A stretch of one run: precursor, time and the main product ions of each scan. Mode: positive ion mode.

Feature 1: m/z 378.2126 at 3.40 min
85.0425; 12
97.0873; 32
98.1187; 8
99.1353; 56
101.1305; 27
111.1381; 28
113.0967; 36
115.0371; 32
123.0759; 27
125.1521; 7
131.0786; 10
137.0703; 11
139.0887; 15
141.1203; 24
157.0226; 59
159.1055; 13
169.0393; 11
171.1099; 8
231.0671; 10
248.1901; 20
256.9600; 11
301.0716; 10
311.2105; 9
318.2780; 15
333.2402; 15
343.2791; 24
360.2367; 89
361.1476; 100

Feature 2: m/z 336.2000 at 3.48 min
97.0647; 93
101.0601; 41
101.9587; 45
113.0605; 43
123.0804; 50
138.0919; 62
164.1065; 49
222.1496; 71
231.8327; 33
318.1748; 40
318.2112; 100
318.2448; 73

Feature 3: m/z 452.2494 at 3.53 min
95.0783; 8
97.0460; 23
99.0720; 35
111.0105; 19
113.0130; 38
115.0344; 10
123.0979; 27
141.1169; 9
157.0095; 25
246.8365; 9
322.1954; 10
337.1392; 12
364.1922; 10
387.2671; 9
388.1980; 47
391.3102; 17
392.2739; 16
393.1454; 9
395.0854; 40
396.0756; 70
406.2776; 9
407.2653; 9
416.2057; 9
417.2380; 11
418.2415; 17
433.2613; 35
434.2401; 100
435.3022; 41

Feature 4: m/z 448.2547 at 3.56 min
97.0608; 14
99.0585; 15
101.0614; 6
109.0388; 9
111.0595; 11
113.1265; 12
115.0740; 13
123.0531; 14
125.1244; 8
137.1528; 7
141.1207; 12
155.1156; 6
156.9918; 17
169.0872; 23
171.0512; 8
187.1706; 9
204.1797; 6
301.1725; 7
318.2170; 33
371.1699; 11
385.2104; 15
388.1949; 7
397.2555; 7
403.3400; 15
413.2018; 30
429.4597; 8
430.4448; 31
431.2312; 100

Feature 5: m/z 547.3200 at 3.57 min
177.1023; 5
229.0789; 5
285.2079; 6
303.1478; 5
323.2245; 4
345.1820; 4
359.2708; 6
416.4404; 6
417.2433; 55
418.2315; 10
425.3654; 5
427.3680; 4
449.1610; 11
459.3701; 11
470.5334; 4
471.4209; 5
473.3657; 9
484.2699; 5
487.1911; 23
489.1975; 11
501.3403; 5
503.3301; 6
512.4251; 14
515.4051; 7
528.6173; 19
529.3853; 100
530.3303; 85
538.5364; 5

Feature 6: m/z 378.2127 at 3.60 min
99.0079; 70
101.0197; 46
109.0793; 19
111.0766; 38
113.0922; 54
115.1012; 77
123.0378; 26
125.1093; 25
137.0701; 14
141.0544; 33
142.1801; 22
151.0973; 10
155.1415; 26
157.0692; 73
159.2061; 15
165.2161; 15
171.1277; 18
173.1791; 10
203.1372; 16
248.2711; 42
256.8750; 13
295.2284; 15
315.2899; 10
318.2248; 18
320.1739; 11
333.3028; 12
343.1067; 36
361.2182; 100

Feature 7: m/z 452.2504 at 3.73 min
99.0926; 13
101.0996; 6
111.1301; 6
113.0852; 20
123.0824; 17
141.0844; 9
157.0651; 11
266.1447; 6
321.3530; 5
322.3388; 5
363.3412; 10
364.2651; 8
388.2190; 58
389.4674; 8
390.4442; 5
391.4125; 7
392.3326; 17
393.2954; 7
394.2639; 11
395.2071; 25
396.1024; 70
407.2334; 9
416.0021; 7
417.2295; 11
433.3609; 19
434.3108; 100
435.2550; 38
443.1765; 7

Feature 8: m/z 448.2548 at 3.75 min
97.1244; 13
99.0370; 18
109.1450; 8
111.0734; 9
113.0695; 12
115.1074; 14
123.1511; 12
137.1102; 8
139.1858; 7
141.0400; 11
155.1185; 6
157.0371; 13
169.0471; 27
187.1268; 6
204.0817; 6
228.9932; 7
318.1422; 34
371.1198; 14
381.2291; 7
385.3982; 14
388.1685; 6
392.2219; 14
397.3325; 8
403.3149; 11
413.2322; 35
429.3912; 8
430.3901; 36
431.2272; 100

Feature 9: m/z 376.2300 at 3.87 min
97.1180; 12
99.0466; 40
109.1345; 6
111.0329; 7
112.9905; 8
115.0330; 8
123.1127; 9
125.1039; 7
127.1050; 4
139.0514; 4
141.1345; 5
155.1325; 4
157.0262; 53
169.0598; 14
171.0471; 5
203.2140; 4
246.2302; 8
293.2179; 4
299.2099; 7
301.1579; 4
313.2406; 7
316.1774; 7
331.1484; 11
340.2699; 5
341.2435; 42
357.3292; 7
358.3681; 23
359.1710; 100

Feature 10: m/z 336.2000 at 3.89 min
94.1301; 34
115.0757; 45
123.0804; 85
124.0847; 39
184.9901; 35
193.7833; 32
204.1363; 49
248.1333; 39
248.2091; 39
264.0013; 39
318.2143; 100

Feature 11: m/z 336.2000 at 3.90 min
97.0118; 12
101.1231; 7
113.0752; 9
115.1143; 9
123.1004; 10
131.0222; 6
151.1048; 8
156.9214; 7
164.1573; 4
170.1538; 5
179.1354; 4
206.1571; 6
222.1536; 7
248.2195; 7
269.2845; 4
273.1916; 9
274.2174; 4
276.2303; 25
277.2415; 4
278.1567; 13
290.2826; 11
291.2221; 6
292.1440; 8
294.1596; 7
300.2636; 8
301.2384; 22
318.2176; 100
319.2199; 49

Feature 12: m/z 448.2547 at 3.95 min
97.0850; 11
99.0506; 14
101.1412; 6
109.0833; 12
111.0315; 7
113.0857; 11
115.1358; 16
123.0539; 13
125.1152; 6
141.1415; 11
157.0841; 15
169.1208; 25
187.0627; 8
204.1348; 9
273.2807; 5
318.2082; 34
371.1769; 11
381.3341; 6
385.3214; 14
391.3559; 5
392.1387; 36
402.3147; 6
403.2234; 17
412.4229; 6
413.2615; 27
429.3445; 14
430.3476; 35
431.2213; 100

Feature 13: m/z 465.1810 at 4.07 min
331.1560; 4
377.1174; 3
387.1970; 64
409.1249; 40
433.1355; 100
433.7752; 2
447.2652; 4

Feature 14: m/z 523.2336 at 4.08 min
251.1128; 11
279.1772; 14
293.2277; 14
295.2119; 14
309.1165; 10
321.1883; 9
332.8933; 9
335.1777; 17
351.1720; 16
365.2786; 11
377.2636; 10
393.2789; 32
407.3931; 13
409.2291; 20
421.4287; 9
423.2601; 13
425.1819; 13
435.2798; 18
447.4471; 11
461.4503; 10
463.1606; 51
465.2821; 100
477.4156; 16
479.2926; 12
487.3040; 12
504.5036; 27
505.3086; 83
506.3507; 15

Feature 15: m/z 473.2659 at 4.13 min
123.1326; 9
137.0732; 6
230.2154; 23
255.1709; 8
267.1369; 8
268.9810; 8
283.1761; 9
313.1411; 6
325.2469; 9
327.2045; 8
329.0485; 6
341.1797; 17
343.1578; 20
369.1393; 8
375.0162; 10
385.1452; 17
397.1553; 6
409.1962; 10
410.2767; 6
413.2123; 22
415.1935; 13
417.1604; 10
427.3007; 24
437.1887; 19
438.1747; 14
454.3459; 19
455.2574; 100
456.3185; 67

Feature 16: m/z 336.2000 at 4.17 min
97.0557; 11
99.1345; 11
101.1034; 9
113.1068; 6
115.0347; 13
123.0738; 11
124.0449; 5
131.1153; 13
149.1816; 5
157.1306; 5
164.0833; 5
172.1724; 6
180.1901; 6
206.2434; 5
216.1139; 5
222.2273; 7
248.2663; 10
272.1093; 6
273.1406; 5
276.1659; 8
278.1742; 12
285.1667; 7
290.2926; 11
292.3004; 11
300.1641; 10
301.2175; 18
318.1861; 100
319.1732; 74

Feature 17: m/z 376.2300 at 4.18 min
97.0126; 9
99.0230; 39
111.0339; 6
113.0638; 7
115.1171; 7
117.0643; 4
123.0385; 5
132.1332; 8
133.1320; 4
141.1563; 6
147.0291; 5
155.0137; 4
157.0232; 46
169.0540; 8
241.1392; 5
246.1512; 4
285.1937; 4
299.1422; 7
301.1625; 5
313.0865; 5
316.1128; 5
321.0330; 27
341.1788; 39
347.1472; 5
357.2742; 4
358.2705; 19
359.1548; 100
376.2287; 18

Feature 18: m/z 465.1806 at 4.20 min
331.1740; 3
377.1283; 3
387.2208; 61
409.1564; 46
433.2026; 100

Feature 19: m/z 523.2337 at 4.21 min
237.0779; 8
249.0820; 6
279.1998; 9
293.1950; 6
295.2006; 7
307.2139; 6
309.2097; 10
321.1998; 10
335.2327; 6
349.2950; 9
351.2232; 10
363.2260; 9
391.4024; 7
393.2927; 12
407.1842; 8
409.0300; 11
423.2604; 11
425.1444; 9
435.2634; 11
447.4427; 9
449.3683; 7
451.0686; 8
463.3578; 27
465.2550; 100
488.3496; 5
504.4713; 12
505.4032; 52
506.2223; 7

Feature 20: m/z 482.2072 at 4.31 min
123.1457; 2
237.1750; 2
294.2525; 3
295.1768; 4
323.1643; 4
349.3127; 2
351.2786; 3
352.1939; 3
381.3011; 3
393.2040; 3
407.1978; 2
419.2602; 2
421.2514; 7
422.3264; 5
424.3650; 3
437.3612; 2
447.3528; 5
463.3769; 7
464.4410; 27
465.2486; 100

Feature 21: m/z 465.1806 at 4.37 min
331.1914; 4
377.1794; 3
387.2183; 58
409.1478; 40
433.1784; 100

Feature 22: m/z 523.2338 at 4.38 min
235.2279; 5
277.2028; 3
278.9819; 4
295.3270; 4
307.1481; 4
321.1489; 4
323.2111; 5
335.2150; 2
337.1447; 3
339.1802; 3
348.2862; 2
365.1855; 3
369.2384; 3
391.1663; 2
392.3931; 2
395.1053; 3
409.2419; 6
419.3045; 3
425.1906; 4
447.3500; 4
449.2693; 2
463.2947; 10
465.1464; 100
465.7579; 4
477.2854; 6
504.6796; 7
505.4337; 13
506.3354; 3

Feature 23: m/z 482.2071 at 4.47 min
463.4024; 4
464.5542; 12
465.2359; 100

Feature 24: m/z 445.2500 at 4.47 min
123.1245; 8
181.0063; 6
195.0614; 6
255.1599; 8
269.1705; 8
271.1400; 6
303.1129; 5
313.1247; 7
329.2400; 8
346.9862; 8
355.2280; 5
357.1337; 6
371.2562; 6
381.2191; 12
382.1420; 9
383.2405; 7
385.1356; 13
386.1999; 5
387.1998; 15
399.3416; 23
400.4153; 11
409.2645; 7
410.2763; 15
426.2473; 11
427.2683; 100
428.2379; 74
429.2073; 32
436.8536; 22

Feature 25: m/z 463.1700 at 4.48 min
275.0085; 13
351.0403; 17
407.1027; 100
463.1645; 36

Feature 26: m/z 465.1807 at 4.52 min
331.1625; 4
377.1163; 3
387.2037; 64
409.1186; 22
433.1841; 100
433.8278; 2

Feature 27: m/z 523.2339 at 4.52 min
291.2467; 3
295.2598; 3
323.1956; 2
329.2011; 3
337.1829; 2
349.1791; 3
351.3277; 2
367.2072; 2
377.2049; 2
393.0823; 2
405.1537; 2
419.4985; 2
434.2961; 3
435.4043; 2
447.3806; 4
449.3626; 2
463.3824; 9
464.6561; 6
465.2602; 100
505.3213; 18
506.2955; 3

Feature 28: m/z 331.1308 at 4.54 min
83.0673; 8
101.1113; 4
174.9894; 69
181.0517; 6
227.0362; 9
231.0316; 39
271.2160; 3
275.0273; 100
313.1591; 14
314.1549; 3

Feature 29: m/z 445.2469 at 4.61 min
113.1134; 10
139.1706; 7
195.1645; 6
227.1179; 8
229.2526; 7
237.2269; 6
243.2890; 8
247.0193; 8
253.1688; 6
287.2820; 6
289.3100; 8
313.0751; 8
337.3356; 9
341.3241; 7
345.0510; 6
363.2372; 11
381.3691; 10
385.2731; 13
387.0349; 7
389.0807; 9
399.4752; 19
409.2579; 11
410.3211; 22
425.1240; 11
427.1501; 100
428.1925; 55
429.1313; 31
436.8755; 42

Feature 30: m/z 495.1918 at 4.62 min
369.2015; 12
439.1456; 100
439.7560; 3
477.3321; 3

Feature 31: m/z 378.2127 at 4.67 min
85.1055; 15
95.1027; 12
97.0973; 39
99.0742; 46
101.1155; 27
109.0223; 13
113.0936; 34
115.1364; 43
123.1659; 23
127.1333; 11
137.0340; 8
141.0579; 30
142.1612; 9
155.1259; 10
157.0981; 36
159.1877; 11
231.1053; 14
248.2693; 21
290.1564; 9
315.1473; 12
318.1465; 19
319.1439; 8
327.2172; 8
342.3124; 9
343.1354; 25
360.2199; 100
361.1796; 91
378.2090; 89

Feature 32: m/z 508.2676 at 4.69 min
113.0007; 6
115.0287; 6
122.0296; 100
123.0441; 9
141.0322; 6
157.0496; 7
307.2408; 5
320.2579; 4
321.2361; 3
378.2862; 10
393.3710; 7
407.2088; 5
419.3336; 4
420.2329; 4
445.3636; 5
446.3353; 4
447.3405; 9
448.2786; 12
449.2649; 5
450.2007; 5
457.2638; 4
461.3787; 3
462.3614; 5
472.3480; 6
473.2205; 8
489.3551; 19
490.3389; 31
491.3283; 26

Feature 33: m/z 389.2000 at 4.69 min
233.0852; 2
277.0712; 3
331.1306; 3
332.1347; 28
333.1368; 100
389.1973; 51

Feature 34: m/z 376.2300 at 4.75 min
97.0672; 12
99.0989; 36
101.1339; 6
111.0857; 7
113.0546; 10
115.0516; 8
123.1098; 6
127.1413; 3
141.1522; 5
151.0775; 4
153.0307; 4
157.0540; 57
169.1311; 9
171.1504; 5
215.2357; 4
229.1682; 4
246.1850; 4
299.1891; 8
301.1953; 4
313.1294; 7
316.2417; 7
319.2230; 8
320.1410; 22
325.1839; 4
331.3462; 8
341.1368; 34
358.3482; 24
359.1967; 100

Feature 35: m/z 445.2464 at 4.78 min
118.9983; 6
177.1247; 6
223.2112; 9
235.2428; 7
255.1587; 7
299.0356; 6
313.2259; 7
325.3137; 10
329.2933; 10
357.2692; 7
367.1655; 8
368.2963; 6
371.3402; 10
381.3114; 12
382.1981; 8
383.3386; 6
385.4197; 21
387.0968; 11
399.3906; 19
400.2539; 13
401.2736; 7
409.2528; 14
410.2635; 14
427.2284; 100
428.2543; 55
429.1930; 61
433.9718; 6
436.9202; 19

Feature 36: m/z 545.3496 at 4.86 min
267.1397; 6
283.1729; 5
313.1944; 5
355.2131; 6
357.1969; 7
371.2075; 5
415.1947; 18
425.0593; 6
431.2234; 7
441.1653; 8
447.1065; 9
457.2569; 17
468.4654; 9
469.3500; 7
471.3242; 7
478.1810; 6
482.3591; 5
485.1740; 27
487.3635; 12
499.3627; 8
501.3202; 8
509.3624; 8
510.2455; 15
513.3590; 7
526.5341; 19
527.3622; 64
528.2927; 57
545.3462; 100

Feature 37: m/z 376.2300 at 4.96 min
97.0735; 11
99.0586; 32
101.1075; 4
109.0587; 4
111.1381; 6
113.0581; 11
115.0587; 6
123.1497; 10
125.1143; 4
137.1607; 4
141.1460; 6
151.1100; 12
157.0719; 53
169.1147; 8
171.1542; 5
246.1659; 6
271.2147; 4
299.1543; 7
301.0966; 5
313.2240; 5
319.1458; 21
320.1525; 49
325.2865; 4
331.2864; 8
341.2120; 39
357.3543; 5
358.3935; 27
359.2045; 100

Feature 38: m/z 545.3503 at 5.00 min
211.0733; 7
253.1858; 8
267.2148; 7
323.2049; 7
341.2322; 9
355.1298; 8
357.3080; 10
359.2419; 9
413.2943; 7
415.1581; 27
447.1520; 13
449.3742; 16
450.2611; 17
455.3732; 7
457.1738; 22
468.4285; 15
469.5540; 15
470.9966; 13
485.0999; 27
487.3438; 23
488.0987; 18
489.1806; 8
499.3048; 8
500.4413; 9
509.4059; 13
510.3667; 21
527.2619; 100
528.2841; 45

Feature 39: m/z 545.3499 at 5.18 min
211.1410; 9
239.0837; 7
255.1927; 8
341.2105; 9
345.2858; 9
397.2206; 7
413.3543; 8
415.2985; 9
423.7352; 8
441.3110; 11
447.1514; 7
450.2480; 10
455.3043; 7
457.2023; 8
468.3253; 10
469.2894; 8
485.1596; 22
486.2782; 9
487.3664; 16
489.1720; 10
500.3329; 7
501.2447; 9
510.0886; 36
513.4028; 7
527.3045; 85
528.3810; 53
536.4455; 10
545.3552; 100

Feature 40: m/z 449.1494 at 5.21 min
355.9032; 3
389.2251; 4
393.0720; 100
393.7835; 2
403.2422; 2
413.3386; 3
414.2839; 2
430.4672; 3
431.3132; 17
432.3098; 11

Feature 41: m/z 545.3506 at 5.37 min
123.0471; 8
229.1001; 6
245.1820; 6
253.1361; 10
319.2352; 7
322.0664; 6
327.3286; 7
388.3401; 6
413.1446; 11
415.3500; 10
431.3393; 8
445.2239; 10
447.1144; 11
457.4398; 8
471.4467; 6
473.0938; 7
478.5174; 21
485.1182; 13
489.3335; 6
495.2585; 5
501.4641; 8
507.2917; 8
510.3721; 21
526.4540; 9
527.3987; 44
528.4583; 36
536.2715; 100
537.0509; 23

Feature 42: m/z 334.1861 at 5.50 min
97.0316; 27
99.0201; 16
101.1212; 23
109.1219; 12
111.1352; 9
113.0477; 19
123.0494; 5
125.1564; 8
131.0328; 10
137.0028; 6
139.1639; 5
149.1026; 17
155.1262; 9
157.1246; 15
163.1519; 6
167.1084; 11
169.0943; 24
171.1688; 25
204.2065; 7
215.0811; 7
242.9435; 7
271.0309; 12
274.1946; 7
288.1960; 8
299.2057; 14
316.1523; 52
317.1367; 100
334.1893; 72

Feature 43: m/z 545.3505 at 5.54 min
123.1559; 4
181.1354; 4
211.1149; 3
215.1282; 5
272.2824; 95
273.2831; 100
283.3095; 5
313.3226; 3
327.1846; 4
377.2126; 3
385.3875; 3
429.3051; 3
441.2329; 5
457.3284; 3
459.0693; 4
469.3216; 4
471.4002; 4
472.3130; 3
482.2769; 6
483.5254; 5
485.3385; 5
487.4199; 6
501.4913; 4
510.4005; 10
513.5035; 3
526.5104; 5
527.3417; 26
528.3079; 16

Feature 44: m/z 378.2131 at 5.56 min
95.1283; 15
97.1099; 35
99.0624; 62
109.1239; 11
113.1443; 44
115.1336; 51
123.1217; 26
125.1426; 9
131.1485; 8
141.1475; 34
155.1353; 11
157.0598; 36
171.1715; 9
183.2230; 7
223.2570; 9
231.1595; 11
248.1960; 35
289.3631; 9
290.3416; 9
301.1971; 8
315.3381; 8
318.1425; 28
327.2053; 11
333.2977; 8
342.3341; 16
343.2101; 29
360.3169; 100
361.1684; 83

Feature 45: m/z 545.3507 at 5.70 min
211.1414; 6
267.1140; 7
272.1593; 52
273.2953; 59
274.2940; 7
285.2904; 6
317.1470; 6
323.1437; 6
341.1255; 9
343.2238; 6
353.1510; 6
403.3088; 9
425.2446; 6
441.1082; 7
444.3608; 16
457.3538; 8
458.9532; 6
469.2736; 8
474.0211; 5
485.1756; 13
487.2360; 10
499.3993; 7
501.2505; 10
510.3927; 10
526.3943; 10
527.3355; 47
528.2803; 36
545.3525; 100

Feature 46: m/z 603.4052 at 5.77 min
133.0443; 3
175.1154; 2
177.0726; 4
221.1518; 3
233.1933; 2
235.1992; 2
265.1279; 3
277.2107; 12
279.1511; 3
299.1548; 3
303.3238; 3
309.2468; 3
321.2260; 13
403.2296; 2
491.3039; 23
515.3275; 9
545.3323; 100
559.3970; 9
585.3894; 4

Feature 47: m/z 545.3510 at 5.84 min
185.8547; 12
209.1731; 12
253.1355; 16
267.2586; 16
277.1828; 9
281.0497; 10
327.3768; 9
415.1960; 13
429.3208; 10
430.3591; 11
433.1998; 9
443.3279; 9
447.2177; 12
457.3273; 22
470.4206; 10
471.2299; 8
478.6964; 10
483.5482; 9
485.2242; 30
487.5799; 10
499.3858; 17
501.1736; 9
509.3616; 19
510.3534; 25
526.2675; 22
527.4209; 100
528.4323; 70
536.8472; 9

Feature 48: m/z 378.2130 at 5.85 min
95.1219; 19
99.0332; 61
101.1023; 35
109.0728; 14
113.0825; 47
115.0162; 52
123.1225; 34
125.0911; 16
127.1570; 11
137.1360; 14
141.1348; 21
142.1177; 18
155.1748; 11
157.0453; 49
159.0960; 16
171.2040; 10
248.2281; 27
290.3558; 16
302.2946; 10
315.0807; 19
318.1627; 22
321.2179; 9
322.2180; 18
332.3500; 14
342.1672; 10
343.2683; 23
360.3116; 100
361.2491; 98

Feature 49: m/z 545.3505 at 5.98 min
104.1070; 51
105.1100; 14
131.0415; 6
184.0738; 100
185.0773; 35
186.0780; 35
187.0813; 7
197.1961; 6
206.8058; 6
212.0016; 6
443.5298; 5
460.8343; 5
477.4031; 5
527.3181; 7
537.1772; 6

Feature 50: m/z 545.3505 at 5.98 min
184.1385; 19
185.1148; 9
186.0563; 6
253.2630; 5
268.9081; 7
327.2346; 6
355.4053; 5
357.2156; 5
372.2593; 4
415.1946; 8
447.3278; 4
457.3024; 10
467.1947; 6
468.4682; 6
469.4135; 6
481.3696; 5
482.4586; 4
484.6927; 4
485.4900; 9
487.3099; 15
499.3688; 4
501.4104; 6
509.5907; 8
510.4732; 8
525.6350; 4
526.3661; 100
527.3658; 86
528.2706; 30

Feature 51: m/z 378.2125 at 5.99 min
99.0385; 80
109.1443; 9
111.1113; 34
113.0784; 35
115.1384; 41
116.1301; 8
123.1170; 29
137.1525; 12
139.1777; 7
141.0991; 25
155.0772; 11
157.0160; 50
171.2047; 8
179.1588; 12
191.0681; 11
231.1562; 14
248.2603; 37
290.2888; 7
315.2498; 9
318.2621; 27
319.2052; 12
320.2283; 11
322.3254; 12
336.2485; 11
343.2296; 24
359.3039; 46
360.2842; 97
361.1831; 100

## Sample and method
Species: Homo sapiens
MS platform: LTQ Velos ETD
This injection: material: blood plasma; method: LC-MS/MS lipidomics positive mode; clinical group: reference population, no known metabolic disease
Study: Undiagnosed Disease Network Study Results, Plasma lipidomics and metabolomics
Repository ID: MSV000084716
